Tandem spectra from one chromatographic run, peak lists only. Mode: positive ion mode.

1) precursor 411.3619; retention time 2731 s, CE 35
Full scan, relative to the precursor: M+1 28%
strong (>30%): 163.1672 233.2132 239.0183 351.2554 357.4018 365.4230 383.7672 392.9094 394.4506
medium (5-30%): 156.9315

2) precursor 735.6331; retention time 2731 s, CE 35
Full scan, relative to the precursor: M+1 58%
strong (>30%): 694.3185 695.1443 707.6049 717.2369

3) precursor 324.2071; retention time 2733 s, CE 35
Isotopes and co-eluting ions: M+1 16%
strong (>30%): 268.1611
weak (<5%): 212.1109

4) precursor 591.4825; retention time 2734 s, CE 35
strong (>30%): 417.2820 429.2829 436.9143 472.3220 573.0417

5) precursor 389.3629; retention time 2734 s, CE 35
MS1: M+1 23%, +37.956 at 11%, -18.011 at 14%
strong (>30%): 255.2665 313.0883 347.8568 371.2638 372.4086
medium (5-30%): 126.9928 270.9774 283.1486 343.0768 378.3922

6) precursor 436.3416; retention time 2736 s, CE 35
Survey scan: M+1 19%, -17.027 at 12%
strong (>30%): 391.0995
medium (5-30%): 419.1871
weak (<5%): 148.9265 372.9548 400.3669 416.0032 422.4707 429.0509

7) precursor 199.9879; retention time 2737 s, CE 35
strong (>30%): 158.9155
weak (<5%): 83.9285 97.0333 97.9617 176.8917 182.1763

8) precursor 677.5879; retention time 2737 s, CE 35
strong (>30%): 255.1918 313.2643 428.6554 561.9479 619.3640 633.1232 648.9621 652.9631

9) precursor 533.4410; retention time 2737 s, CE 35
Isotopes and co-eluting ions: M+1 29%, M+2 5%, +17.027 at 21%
strong (>30%): 195.1022 407.0331 421.2075 458.4222 487.3667

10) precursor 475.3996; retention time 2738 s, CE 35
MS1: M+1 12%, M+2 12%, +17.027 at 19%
strong (>30%): 324.7463 345.2075 368.2245 417.4855 439.1071 447.1599 457.3134 458.3981 459.4413
medium (5-30%): 328.9742

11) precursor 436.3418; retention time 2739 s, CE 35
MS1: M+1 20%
strong (>30%): 391.1722
medium (5-30%): 419.3693
weak (<5%): 148.8587 260.9167 291.2245 358.0571 395.0676 408.4281

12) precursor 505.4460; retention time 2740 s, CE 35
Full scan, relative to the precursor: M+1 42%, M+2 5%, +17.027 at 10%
strong (>30%): 254.2614 312.2753 375.2317 401.1094 459.0214 463.0366 464.3236 466.0648 487.3378 497.0613

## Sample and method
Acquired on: LTQ-FT (Thermo Fisher Scientific)
Run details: blank injection
Title: LC-MS analysis of parsley
Accession: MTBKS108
